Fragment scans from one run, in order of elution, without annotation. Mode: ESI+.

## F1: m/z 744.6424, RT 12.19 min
strong (>30%): 384.3234 386.3394 667.6080 685.6218
medium (5-30%): 397.3803 401.3501 403.3640 663.5740
weak (<5%): 105.0707 353.2824 355.2969 367.3012 386.3697 403.3859 665.4569 665.5051 665.5732 665.5969 681.5817 681.6097 681.6482 699.5892

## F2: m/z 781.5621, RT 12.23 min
strong (>30%): 384.3258 646.6325 723.5999
medium (5-30%): 131.0892 355.3002 395.1906 401.3413 401.3577 401.3851 521.4998 645.6332 646.5990 664.6008 664.6371 665.5726 665.5968 665.6273 682.6563 723.5712 781.5510
weak (<5%): 215.1804 663.6378

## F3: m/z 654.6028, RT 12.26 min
strong (>30%): 636.5894 654.5961
medium (5-30%): 262.2540 280.2628 298.2715 356.3526 618.5746
weak (<5%): 105.0678 107.0464 121.1015 133.0660 163.0787 245.2307 263.2375 282.2839 316.2861 334.3564 339.1462 398.3671 600.5499 600.5853 637.5965

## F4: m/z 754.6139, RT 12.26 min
strong (>30%): 547.4952 645.6224 663.6421 676.5771 681.6449
medium (5-30%): 74.0962 381.3813 381.4070 565.5400 565.5608 645.6850 647.6587 659.6166 673.6481 681.6148
weak (<5%): 363.2711 364.3838 381.3592 529.5081 564.4897 676.6108 709.6741

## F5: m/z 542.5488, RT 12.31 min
strong (>30%): 89.0602 101.0596 525.5182
medium (5-30%): 45.0359 46.0671 93.0533 133.0865 371.2246

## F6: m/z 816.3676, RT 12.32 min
strong (>30%): 816.3661
medium (5-30%): 163.0780 189.0921 195.0393 339.1514 666.6033
weak (<5%): 95.0896 116.1092 121.0655 133.0644 145.0649 253.1222 395.1670 636.5723 781.7461

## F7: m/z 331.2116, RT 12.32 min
strong (>30%): 105.0696 107.0500 133.0647 134.0673 331.2122
medium (5-30%): 91.0555 92.0579 98.9850 106.0736 108.0509 121.0659 122.0673 132.0900 136.0839 145.0627 147.0774 148.0826 163.0754 164.0824 178.0951 190.0933 301.1708

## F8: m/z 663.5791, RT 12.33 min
strong (>30%): 381.3823 645.6327 663.5780
medium (5-30%): 100.1117 262.2494 364.3510 439.1955 495.2630 551.3278 607.3932 627.5844
weak (<5%): 73.0278 121.0982 263.2436 381.4090 383.1400 383.4027 551.3647 618.6097 627.5047 645.6761

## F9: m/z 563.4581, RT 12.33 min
strong (>30%): 276.2321 318.2805 360.3289 546.2627 563.4618
medium (5-30%): 155.0708 173.0811 282.2778 339.2456 345.1496 346.1642 360.3138 381.2872 427.2054 546.2358 546.2941
weak (<5%): 88.1194 94.0640 174.0900 195.0323 297.1908 521.3940

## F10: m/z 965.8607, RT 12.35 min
strong (>30%): 665.5893 965.8635
medium (5-30%): 384.3206 401.3528 646.6458 647.6129 647.6397 667.6259 683.6155 947.8900
weak (<5%): 355.3139 367.3098 381.3753 382.3772 386.3494 639.5757 645.6464 646.6032 646.6258 664.6275 665.6620 947.8610

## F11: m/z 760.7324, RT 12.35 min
strong (>30%): 384.3245 665.5945 701.6145
medium (5-30%): 401.3512 683.6022
weak (<5%): 355.2994 367.3015 385.3239 666.5931 702.6116

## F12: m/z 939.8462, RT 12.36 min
strong (>30%): 665.5958 939.8403
medium (5-30%): 384.3221 401.3507 639.5773 683.6119 921.8346
weak (<5%): 355.3021 367.2951 375.3306 666.6052 921.8788

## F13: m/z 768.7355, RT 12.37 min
strong (>30%): 386.3401 669.6262 768.7383
medium (5-30%): 100.1123 381.3811 403.3678 551.4846 645.6175 709.6815
weak (<5%): 83.0879 105.0714 353.1344 358.2998 509.4818 681.6165

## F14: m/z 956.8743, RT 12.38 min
strong (>30%): 665.5963 939.8463
medium (5-30%): 384.3251 401.3553 639.5702 683.6076 921.8292 921.8653 939.8900
weak (<5%): 355.3049 386.3525 639.6102 921.7793

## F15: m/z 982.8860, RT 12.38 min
strong (>30%): 401.3525 665.5990 965.8577
medium (5-30%): 384.3261 639.5715 667.6294 683.6062 947.8416 947.8951 965.8937 982.8821
weak (<5%): 386.3289 401.3886 431.0898 903.6655

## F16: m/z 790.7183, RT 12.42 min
strong (>30%): 122.0973 665.5948 701.6162 708.6254
medium (5-30%): 384.3338 401.3493 402.3523 649.6500 683.6236 705.5884 708.5828 708.6061 723.6037
weak (<5%): 88.1109 90.0900 121.0889 355.3066 367.2907 665.6359 667.5996

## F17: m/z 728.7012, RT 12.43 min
strong (>30%): 386.3429 403.3674 669.6315 728.7029
medium (5-30%): 665.6099
weak (<5%): 60.0849 105.0714 122.0983 265.2541 294.2946 383.4041 384.3592 401.3498 647.6507 670.6317 683.6147

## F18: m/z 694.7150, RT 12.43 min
strong (>30%): 649.6551
medium (5-30%): 100.1100 366.3774 383.3979 676.6317
weak (<5%): 117.1384 263.2362 280.2598 381.3911 383.4350 412.4269 658.6038 676.5927 676.6736

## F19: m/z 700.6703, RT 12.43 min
strong (>30%): 384.3254 665.5963
medium (5-30%): 386.3386 401.3504 669.6215 683.5979
weak (<5%): 105.0699 117.0690 131.0862 173.1310 355.3052 367.3061 375.3324 382.3282 383.3970 400.3655 403.3670 641.6074 664.5878 664.6158 682.6010 682.6406

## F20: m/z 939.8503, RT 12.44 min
strong (>30%): 401.3580 665.5934 939.8557
medium (5-30%): 384.3192 639.5757 666.6053 683.6101 708.5854 708.6097 708.6328 921.8240 921.8676
weak (<5%): 117.0731 358.3094 381.3952 383.3894 383.4088 639.5953

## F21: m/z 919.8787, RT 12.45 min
strong (>30%): 645.6297 919.8796
medium (5-30%): 364.3650 381.3818 663.6219 663.6657 901.8512 901.9026 901.9398
weak (<5%): 100.1144 381.4141 619.6010 619.6168 645.6881

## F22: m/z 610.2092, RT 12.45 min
strong (>30%): 221.0836 355.0717
medium (5-30%): 73.0502 147.0666 265.0110 266.9969 281.0531 326.9747 400.9864 415.0448 592.5980
weak (<5%): 105.0706 131.0905 149.0448 163.0744 207.0205 207.0360 339.0380 356.0652 400.9730 574.5660 610.2116

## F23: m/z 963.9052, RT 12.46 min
strong (>30%): 645.6253
medium (5-30%): 366.3712 381.3714 383.3874 383.4102 649.6484 663.6376 945.8740 945.9275 945.9622
weak (<5%): 100.1156 364.3656 381.4003 620.6122 627.6465 927.8684 927.8961

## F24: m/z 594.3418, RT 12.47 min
strong (>30%): 310.3075 576.5620 594.3380
medium (5-30%): 60.0821 71.0900 157.0126 214.2544 236.2345 250.2574 264.2729 282.2751 309.3213 311.3060 312.3244 344.2425 559.5273 576.5385
weak (<5%): 99.1194 149.0237 252.2578 546.5552 577.4952

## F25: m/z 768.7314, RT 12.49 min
strong (>30%): 386.3476 403.3735 669.6230 768.7356
medium (5-30%): 74.1024 100.1143 381.3870 383.4063 386.3862 509.5022 676.6956 681.6372 709.6612
weak (<5%): 83.0907 88.1096 105.0722 308.2952 495.4536 663.6423 681.6169 694.5825 708.5949

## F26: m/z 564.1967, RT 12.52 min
strong (>30%): 90.0889 276.2315 277.2367 318.2929 319.2792 353.1439 360.3215 361.3140 361.3338 547.2526 547.2751
medium (5-30%): 46.0691 80.0535 89.0616 173.0806 174.0831 195.0384 276.2492 282.2768 318.2797 371.0465 547.5010

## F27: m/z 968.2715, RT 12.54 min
strong (>30%): 80.0511 667.6006 668.6215 950.8545
medium (5-30%): 384.3345 386.3438 401.3585 403.3730 639.5609 639.5774 647.4775 665.5953 665.6226 666.5619 666.5825 666.6161 667.5779 667.6445 668.6432 685.6165 949.8927 951.8940

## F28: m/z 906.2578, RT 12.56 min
strong (>30%): 355.0708 429.0898 906.2573
medium (5-30%): 221.0840 281.0539 341.0189 503.1093
weak (<5%): 73.0477 147.0650 207.0332 267.0069 295.1053 326.9607 356.0878 369.1258 400.9873 415.0356 474.9962 489.0632 651.1323 724.6116 889.2511

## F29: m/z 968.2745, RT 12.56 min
strong (>30%): 80.0521 341.0188 401.3550 667.6151 668.6337
medium (5-30%): 207.0339 221.0888 355.0696 355.0963 359.0262 384.3219 385.3341 401.3398 403.3757 429.0880 429.1115 665.5922 665.6130 666.6093 668.5872 668.6193
weak (<5%): 384.3370

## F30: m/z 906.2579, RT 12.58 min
strong (>30%): 355.0707 429.0899 906.2551
medium (5-30%): 221.0849 281.0534 341.0190
weak (<5%): 73.0492 147.0664 207.0340 266.9995 295.1060 326.9643 369.1247 400.9867 415.0410 474.9941 489.0640 503.0937 503.1132 577.1298 724.5941 889.2233

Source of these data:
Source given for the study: unidentified soil organisms
Mass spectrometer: TripleTOF 5600
Run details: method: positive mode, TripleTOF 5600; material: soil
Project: Nitrogen deposition soil samples
